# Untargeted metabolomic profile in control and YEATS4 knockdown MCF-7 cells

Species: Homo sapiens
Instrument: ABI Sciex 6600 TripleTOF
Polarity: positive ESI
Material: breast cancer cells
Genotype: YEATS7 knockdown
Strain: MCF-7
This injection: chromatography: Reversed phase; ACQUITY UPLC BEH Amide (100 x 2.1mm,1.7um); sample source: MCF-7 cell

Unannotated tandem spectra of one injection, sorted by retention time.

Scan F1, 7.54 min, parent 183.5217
[
86.1003;100%
125.0050;96%
98.9875;59%
71.0762;29%
60.0828;9%
45.0363;8%
104.1124;5%
80.9757;4%
166.0704;3%
56.0514;3%
]

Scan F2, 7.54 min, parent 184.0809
[
125.0050;100%
86.0990;98%
98.9875;58%
71.0750;29%
45.0354;12%
60.0828;11%
104.1095;5%
166.0686;3%
184.0815;3%
80.9757;2%
]

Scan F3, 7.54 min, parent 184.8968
[
125.0035;100%
98.9875;95%
87.1021;89%
86.1003;52%
126.0064;33%
71.0750;21%
72.0773;20%
60.0817;11%
45.0345;10%
61.0859;7%
]

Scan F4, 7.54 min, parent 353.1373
[
184.0796;100%
125.0035;73%
98.9861;57%
87.1034;53%
126.0079;31%
72.0785;13%
71.0762;11%
86.0990;9%
185.0839;9%
56.0514;7%
]

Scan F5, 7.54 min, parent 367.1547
[
184.0796;100%
104.1081;15%
86.0964;5%
125.0035;3%
]

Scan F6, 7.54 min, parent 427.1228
[
184.0815;100%
244.0481;34%
350.0324;15%
104.1110;14%
368.0459;10%
86.0964;9%
177.0379;7%
409.1270;7%
231.0594;4%
72.0821;3%
]

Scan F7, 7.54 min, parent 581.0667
[
97.0313;100%
177.0024;8%
405.0212;8%
227.0734;5%
274.9877;5%
292.9919;5%
307.0463;5%
244.0503;3%
325.0634;3%
350.0351;3%
]

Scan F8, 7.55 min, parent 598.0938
[
97.0313;100%
405.0269;70%
274.9830;9%
307.0488;8%
292.9943;8%
227.0734;4%
]

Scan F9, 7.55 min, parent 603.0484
[
427.0108;100%
405.0240;16%
97.0313;13%
347.0336;3%
314.9772;3%
329.0333;3%
200.9385;3%
249.0528;3%
296.9721;3%
292.9943;2%
]

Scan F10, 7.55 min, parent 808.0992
[
427.0079;100%
347.0414;11%
552.0884;11%
184.0796;8%
296.9624;8%
632.0587;8%
200.9405;5%
249.0551;5%
314.9797;5%
93.9878;3%
]

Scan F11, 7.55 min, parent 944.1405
[
364.0825;100%
768.1019;23%
152.0606;11%
189.8675;11%
540.1144;11%
688.1095;11%
944.1486;11%
223.0906;6%
247.8124;6%
427.0312;6%
]

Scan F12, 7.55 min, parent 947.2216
[
367.1567;100%
364.0905;17%
184.0853;11%
768.1019;11%
92.9810;6%
152.0589;6%
174.0253;6%
183.0076;6%
271.7254;6%
277.9858;6%
]

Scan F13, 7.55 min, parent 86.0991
[
56.0525;100%
71.0738;100%
42.0224;33%
66.0647;33%
70.0656;33%
84.0574;33%
41.0415;29%
42.9052;29%
44.0114;29%
50.0115;29%
]

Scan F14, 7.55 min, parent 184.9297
[
87.1021;100%
125.0050;62%
98.9875;59%
126.0064;34%
72.0785;21%
46.0378;8%
45.0345;8%
71.0750;8%
61.0859;7%
105.1143;7%
]

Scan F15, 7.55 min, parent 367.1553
[
184.0815;100%
104.1110;13%
86.0990;6%
125.0019;3%
87.1021;3%
]

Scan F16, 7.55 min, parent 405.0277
[
97.0313;100%
184.0796;31%
113.0374;4%
104.1110;3%
]

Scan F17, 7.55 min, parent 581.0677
[
97.0327;100%
405.0240;13%
227.0734;8%
292.9991;6%
307.0439;6%
113.0359;4%
177.0024;4%
178.9448;4%
209.0592;4%
274.9923;4%
]

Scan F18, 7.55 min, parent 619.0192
[
442.9789;100%
460.9795;8%
330.9403;8%
312.9377;6%
363.0080;6%
399.9659;5%
97.0299;4%
216.9060;4%
328.9441;4%
619.0220;4%
]

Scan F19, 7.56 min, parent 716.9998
[
442.9730;100%
619.0150;89%
540.9672;18%
312.9377;9%
460.9825;9%
601.0076;9%
78.0298;4%
184.0414;4%
216.9060;4%
328.9262;4%
]

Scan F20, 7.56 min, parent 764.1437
[
184.0796;100%
]

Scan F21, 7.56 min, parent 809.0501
[
405.0297;100%
97.0313;36%
184.0777;29%
484.9951;25%
809.0474;22%
292.9943;12%
307.0463;9%
274.9807;7%
501.0433;6%
711.0660;5%
]

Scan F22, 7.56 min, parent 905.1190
[
405.0127;100%
184.0815;46%
729.0731;28%
764.1497;23%
97.0313;17%
809.0634;17%
325.0811;11%
484.9982;11%
508.1495;11%
649.1320;11%
]

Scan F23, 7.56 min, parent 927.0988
[
603.0421;100%
427.0050;27%
786.1231;27%
184.0834;13%
671.0920;13%
751.0366;13%
82.9670;7%
101.1158;7%
331.0605;7%
353.2185;7%
]

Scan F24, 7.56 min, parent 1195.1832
[
809.0435;100%
985.0886;88%
729.0617;45%
1161.1455;40%
905.1215;32%
1178.1553;18%
405.0240;11%
598.0827;11%
184.0815;7%
603.0456;7%
]

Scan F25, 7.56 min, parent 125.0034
[
98.9887;100%
80.9781;80%
42.0342;60%
62.9629;40%
43.0295;20%
45.0382;20%
83.0078;20%
94.0708;20%
45.9205;17%
53.0406;17%
]

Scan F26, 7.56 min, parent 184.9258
[
87.1019;100%
125.0033;54%
98.9859;50%
126.0062;30%
72.0784;16%
45.0344;7%
105.1127;7%
61.0847;7%
71.0737;6%
167.0713;4%
]

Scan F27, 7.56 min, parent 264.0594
[
87.1032;100%
186.9697;67%
86.0988;40%
125.0017;34%
98.9846;32%
126.0046;24%
160.9504;11%
71.0761;10%
72.0796;10%
185.0855;6%
]

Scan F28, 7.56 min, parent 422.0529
[
97.0312;100%
227.0773;2%
113.0358;2%
]

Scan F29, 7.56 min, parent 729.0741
[
97.0298;100%
405.0291;6%
325.0553;5%
113.0313;3%
213.0258;3%
227.0730;3%
292.9866;3%
340.8093;3%
729.0796;3%
]

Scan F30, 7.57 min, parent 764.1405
[
184.0793;100%
125.0017;2%
]

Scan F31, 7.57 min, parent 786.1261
[
184.0793;100%
610.0640;5%
786.1377;4%
530.1298;2%
]

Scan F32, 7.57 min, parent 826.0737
[
809.0542;100%
405.0291;81%
484.9913;26%
97.0312;11%
184.0831;10%
292.9914;6%
307.0508;6%
711.0724;6%
216.7981;4%
227.0751;4%
]

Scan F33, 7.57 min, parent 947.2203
[
367.1561;100%
809.0702;9%
184.0812;7%
405.0291;7%
947.2199;7%
484.9913;4%
57.0479;2%
94.9452;2%
97.0284;2%
104.1079;2%
]

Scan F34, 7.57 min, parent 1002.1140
[
809.0462;100%
729.0606;18%
367.1588;14%
405.0319;11%
985.0915;8%
581.0646;5%
947.1983;5%
947.4881;5%
46.9808;3%
97.0312;3%
]

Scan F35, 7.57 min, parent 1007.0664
[
603.0447;100%
831.0233;98%
809.0342;63%
1007.0644;63%
427.0102;48%
751.0701;32%
62.0186;16%
127.0923;16%
236.8932;16%
263.8462;16%
]

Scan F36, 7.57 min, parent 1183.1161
[
1007.0689;100%
603.0481;93%
1183.1031;85%
831.0355;68%
927.1027;52%
751.0471;52%
427.0073;40%
779.0806;26%
671.0764;13%
928.1086;13%
]

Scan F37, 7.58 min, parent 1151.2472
[
1151.2520;100%
184.0774;1%
1147.6593;1%
1148.0070;1%
367.1588;1%
830.0877;1%
1010.3138;1%
1147.3594;1%
1148.3307;1%
]

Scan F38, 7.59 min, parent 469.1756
[
286.0954;100%
268.0822;61%
392.0793;35%
184.0797;23%
451.1626;15%
104.1096;13%
86.0964;10%
330.0131;10%
152.0607;8%
60.9586;5%
]

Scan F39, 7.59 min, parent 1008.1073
[
428.0455;100%
832.0786;19%
184.0816;9%
367.1569;7%
604.1024;7%
752.1196;7%
52.9394;5%
104.1110;5%
203.8857;5%
238.8314;5%
]

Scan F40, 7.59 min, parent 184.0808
[
86.1003;100%
125.0051;99%
98.9889;55%
71.0762;31%
45.0364;12%
60.0839;12%
104.1124;6%
166.0704;4%
184.0816;3%
80.9770;3%
]

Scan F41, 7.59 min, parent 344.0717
[
125.0051;100%
86.0990;95%
98.9875;73%
71.0750;26%
60.0829;14%
104.1110;7%
166.0668;5%
80.9745;4%
56.0504;3%
184.0777;3%
]

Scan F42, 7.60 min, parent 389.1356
[
206.0607;100%
152.0555;46%
104.1110;36%
146.9895;34%
122.0747;24%
86.0990;15%
268.0453;8%
129.0567;6%
101.0663;5%
111.0486;3%
]

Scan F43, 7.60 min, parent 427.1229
[
244.0482;100%
368.0461;18%
350.0352;18%
86.0977;12%
409.1130;8%
427.1185;5%
104.1096;4%
72.0821;3%
]

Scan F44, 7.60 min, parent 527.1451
[
206.0628;100%
146.9844;7%
]

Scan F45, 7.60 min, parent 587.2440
[
180.0935;100%
206.0648;26%
146.9861;4%
551.0919;3%
184.0758;2%
]

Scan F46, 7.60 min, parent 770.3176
[
184.0816;100%
770.3201;20%
449.1082;17%
180.0954;11%
363.1715;11%
166.0741;6%
390.0284;6%
509.7572;6%
754.1676;6%
163.9870;3%
]

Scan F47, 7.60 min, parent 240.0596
[
73.0302;100%
95.0152;100%
99.9827;50%
102.9299;50%
118.9184;50%
136.9424;50%
151.0554;50%
162.1940;50%
162.9555;50%
169.0885;50%
]

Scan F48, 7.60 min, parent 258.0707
[
104.1095;100%
125.0034;45%
184.0833;25%
60.0828;15%
86.0990;15%
98.9763;12%
166.0722;9%
45.0335;6%
71.0750;6%
73.0314;3%
]

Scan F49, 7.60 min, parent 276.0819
[
84.0444;100%
104.1109;60%
97.0313;40%
102.0591;40%
136.9375;40%
156.0392;40%
194.0518;40%
44.0478;20%
72.0737;20%
85.0317;20%
]

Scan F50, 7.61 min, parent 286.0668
[
209.0084;100%
86.0976;28%
184.9711;28%
104.1124;17%
194.0499;17%
227.0225;17%
84.0470;11%
98.9847;11%
130.0500;11%
136.9407;11%
]

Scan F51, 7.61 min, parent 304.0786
[
184.0814;100%
86.0976;40%
146.9861;21%
125.0066;20%
206.0586;15%
194.0538;10%
60.0817;9%
166.0522;6%
212.0610;6%
104.1095;5%
]

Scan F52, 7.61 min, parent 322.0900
[
212.0610;100%
194.0518;96%
84.0470;73%
130.0532;25%
156.0340;19%
166.0558;18%
222.0485;18%
102.0577;17%
240.0599;15%
85.0304;14%
]

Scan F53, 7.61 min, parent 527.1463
[
206.0606;100%
146.9861;9%
]

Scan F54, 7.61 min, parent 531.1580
[
184.0795;100%
206.0647;14%
]

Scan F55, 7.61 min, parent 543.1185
[
222.0359;100%
184.0795;56%
369.0872;13%
104.1138;9%
162.9609;9%
86.0976;6%
347.0754;6%
428.0452;6%
525.1044;6%
72.0809;3%
]

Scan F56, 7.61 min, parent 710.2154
[
389.1349;100%
104.1095;10%
206.0606;10%
184.0814;4%
222.0359;4%
367.1539;4%
412.6965;4%
]

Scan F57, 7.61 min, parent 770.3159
[
184.0776;100%
389.1404;62%
449.1109;27%
425.0991;18%
562.5724;18%
770.3235;18%
107.9033;9%
180.0896;9%
184.8698;9%
192.9024;9%
]

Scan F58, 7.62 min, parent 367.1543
[
184.0795;100%
104.1095;16%
86.0990;4%
125.0034;2%
]

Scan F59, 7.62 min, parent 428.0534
[
136.0656;100%
184.0814;21%
348.0815;10%
245.0502;3%
104.1095;3%
97.0299;2%
244.0480;2%
]

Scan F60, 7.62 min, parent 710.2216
[
389.1377;100%
136.0656;19%
206.0647;9%
104.1124;5%
348.0920;4%
86.0950;3%
245.0568;3%
367.1539;3%
450.0496;3%
]

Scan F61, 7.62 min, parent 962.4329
[
962.4421;100%
435.2220;8%
528.2167;8%
204.0943;4%
800.3683;4%
366.1475;3%
389.1321;3%
180.0462;2%
184.0776;2%
326.6768;2%
]

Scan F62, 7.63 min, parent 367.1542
[
184.0799;100%
104.1097;16%
86.0991;4%
]

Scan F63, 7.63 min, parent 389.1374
[
184.0799;100%
206.0630;56%
104.1112;33%
146.9863;20%
152.0574;18%
86.0991;9%
122.0749;6%
225.1317;5%
268.0480;3%
128.0705;2%
]

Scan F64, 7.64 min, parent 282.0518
[
162.9524;100%
104.1083;49%
184.0800;41%
86.0979;32%
125.0037;12%
60.0819;6%
74.0620;6%
118.9233;6%
180.9643;6%
178.9452;5%
]

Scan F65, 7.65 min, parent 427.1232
[
244.0487;100%
368.0494;17%
350.0359;16%
86.0992;12%
409.1081;8%
72.0811;4%
427.1193;4%
104.1069;4%
184.9734;2%
]

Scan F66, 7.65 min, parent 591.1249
[
244.0509;100%
184.0819;78%
591.1240;71%
368.0521;20%
350.0333;16%
475.1367;16%
573.1161;16%
104.1083;12%
250.0992;12%
456.0753;12%
]

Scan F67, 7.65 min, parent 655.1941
[
655.1981;100%
526.1555;70%
580.1755;42%
308.0202;35%
184.0817;21%
206.0670;21%
451.1331;21%
104.1082;14%
112.0387;14%
231.0639;14%
]

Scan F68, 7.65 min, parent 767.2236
[
184.0817;100%
367.1571;4%
86.0991;3%
104.1097;2%
177.1859;2%
593.3224;2%
627.0734;2%
669.0337;2%
679.3789;2%
707.3616;2%
]

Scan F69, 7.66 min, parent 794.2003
[
367.1544;100%
184.0779;30%
389.1299;18%
104.1111;8%
223.2315;5%
359.4399;5%
368.1676;5%
439.1219;5%
462.8830;5%
468.1833;5%
]

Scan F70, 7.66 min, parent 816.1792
[
367.1544;100%
184.0798;23%
104.1111;18%
469.1082;18%
389.1437;14%
206.0548;9%
282.9664;9%
615.3811;9%
658.3063;9%
687.3511;9%
]

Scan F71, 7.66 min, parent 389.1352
[
206.0629;100%
146.9863;33%
152.0573;22%
104.1082;21%
225.1295;11%
86.1004;9%
128.0721;7%
122.0733;7%
84.0806;6%
130.0871;3%
]

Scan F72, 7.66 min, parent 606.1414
[
606.1356;100%
477.0833;24%
506.1183;11%
588.1305;9%
184.0817;5%
333.0328;5%
206.0609;4%
367.1544;4%
377.0738;4%
152.0573;3%
]

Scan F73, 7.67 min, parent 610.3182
[
184.0779;100%
355.0862;86%
187.1490;39%
606.1425;30%
221.0907;23%
281.0571;22%
215.1464;18%
86.1004;13%
217.0843;10%
400.9957;10%
]

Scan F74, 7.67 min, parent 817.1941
[
184.0760;100%
367.1571;94%
206.0629;60%
755.2105;60%
104.1082;45%
368.1569;45%
469.1113;45%
572.2108;45%
799.2089;45%
75.1045;30%
]

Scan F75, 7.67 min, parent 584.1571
[
455.1115;100%
509.1196;91%
305.0353;85%
584.1627;66%
380.0732;47%
231.0531;38%
211.0269;29%
277.0541;23%
235.0328;22%
434.0883;18%
]

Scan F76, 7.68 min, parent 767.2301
[
184.0777;100%
455.1055;7%
509.1196;4%
584.1594;3%
305.0353;3%
86.0990;2%
380.0759;2%
]

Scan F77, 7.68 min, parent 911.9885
[
911.9885;100%
184.0777;5%
367.1434;4%
70.0668;3%
95.9202;3%
104.1110;3%
130.0741;3%
204.0965;3%
247.1227;3%
259.7174;3%
]

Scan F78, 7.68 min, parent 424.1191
[
259.0497;100%
192.0388;74%
214.0242;47%
241.0387;18%
260.0323;17%
349.0814;17%
156.0183;14%
295.0717;13%
277.0588;12%
174.0273;10%
]

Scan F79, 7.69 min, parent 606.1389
[
606.1351;100%
477.0799;32%
192.0407;22%
259.0406;21%
349.0840;15%
214.0242;13%
333.0274;12%
184.0758;9%
130.0533;7%
241.0344;7%
]

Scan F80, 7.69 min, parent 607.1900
[
184.0777;100%
478.0996;2%
]

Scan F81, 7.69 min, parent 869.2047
[
184.0815;100%
747.1597;87%
807.1780;51%
367.1487;39%
70.0680;26%
446.1170;26%
563.1395;26%
595.3640;26%
598.7567;26%
607.1459;26%
]

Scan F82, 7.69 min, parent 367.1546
[
184.0815;100%
104.1110;16%
86.0990;4%
125.0035;2%
]

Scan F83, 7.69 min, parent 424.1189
[
184.0796;100%
259.0496;45%
192.0406;35%
214.0241;22%
104.1095;12%
260.0300;10%
349.0865;9%
241.0365;6%
156.0164;6%
277.0540;6%
]

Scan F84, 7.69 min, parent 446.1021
[
317.0558;100%
192.0406;98%
446.1021;65%
214.0262;64%
259.0519;57%
279.0695;25%
296.0936;18%
349.0865;17%
260.0345;16%
130.0549;13%
]

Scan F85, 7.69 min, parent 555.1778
[
297.0787;100%
426.1343;76%
446.1080;61%
538.1565;61%
231.0530;46%
177.0398;31%
235.0305;31%
317.0533;31%
351.0850;31%
555.1835;31%
]

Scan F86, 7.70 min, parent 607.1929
[
184.0777;100%
]

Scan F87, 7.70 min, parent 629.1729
[
206.0627;100%
184.0815;32%
629.1790;6%
146.9844;5%
389.1295;3%
]

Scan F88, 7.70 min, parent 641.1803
[
641.1754;100%
512.1236;70%
566.1448;49%
437.0917;37%
227.0755;20%
231.0573;20%
355.0778;20%
538.1598;20%
206.0587;15%
362.0661;15%
]

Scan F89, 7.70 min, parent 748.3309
[
204.0924;100%
528.2007;71%
546.2296;63%
184.0815;59%
366.1476;57%
730.3069;40%
731.3061;40%
384.1526;32%
138.0581;24%
185.0992;24%
]

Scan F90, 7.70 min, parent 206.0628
[
86.0990;100%
71.0762;41%
146.9895;14%
83.0028;9%
104.1081;9%
56.0525;6%
70.0656;6%
50.0732;3%
60.0817;3%
100.9703;3%
]

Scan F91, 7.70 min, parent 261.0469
[
98.9875;100%
81.0339;92%
85.0317;41%
109.0333;41%
86.1003;33%
57.0331;17%
69.0342;17%
83.0003;17%
62.9652;8%
71.0383;8%
]

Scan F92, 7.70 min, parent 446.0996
[
446.1050;100%
317.0483;72%
279.0695;33%
296.1033;21%
251.0730;17%
278.0772;17%
167.0462;13%
184.0796;13%
221.0695;13%
299.0391;13%
]

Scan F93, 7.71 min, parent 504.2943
[
504.2950;100%
213.1348;75%
310.1917;75%
184.0834;50%
317.0508;50%
380.1059;50%
407.2587;50%
446.1199;50%
70.0668;25%
98.9442;25%
]

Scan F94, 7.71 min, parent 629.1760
[
206.0607;100%
184.0796;23%
146.9878;8%
629.1719;5%
104.1081;3%
]

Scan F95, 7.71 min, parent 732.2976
[
206.0587;100%
184.0834;52%
47.9666;26%
136.0541;26%
147.0134;26%
185.0801;26%
327.1369;26%
382.6528;26%
529.0634;26%
621.4440;26%
]

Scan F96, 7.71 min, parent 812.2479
[
812.2486;100%
389.1433;98%
367.1567;26%
129.1046;15%
70.0679;10%
130.0725;10%
184.0796;10%
185.1011;10%
240.1122;10%
631.8821;10%
]

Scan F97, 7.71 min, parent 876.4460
[
876.4489;100%
859.4076;7%
812.0363;6%
812.2486;4%
858.4438;4%
812.4448;3%
86.0964;2%
104.1081;2%
367.1513;2%
607.3223;2%
]

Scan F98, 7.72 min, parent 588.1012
[
184.0776;100%
405.1089;3%
104.1110;2%
186.1101;2%
206.0042;2%
214.1886;2%
222.0359;2%
253.0588;2%
257.9763;2%
301.6989;2%
]

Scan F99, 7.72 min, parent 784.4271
[
184.0815;100%
601.3625;75%
784.4217;48%
70.0656;47%
367.1513;37%
686.1642;37%
86.0976;19%
104.0550;19%
120.8943;19%
224.1119;19%
]

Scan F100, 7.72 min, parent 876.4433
[
876.4446;100%
859.4074;6%
184.0795;3%
858.4395;2%
86.0964;2%
101.0762;2%
367.1566;2%
771.3965;2%
70.0691;1%
133.0805;1%
]
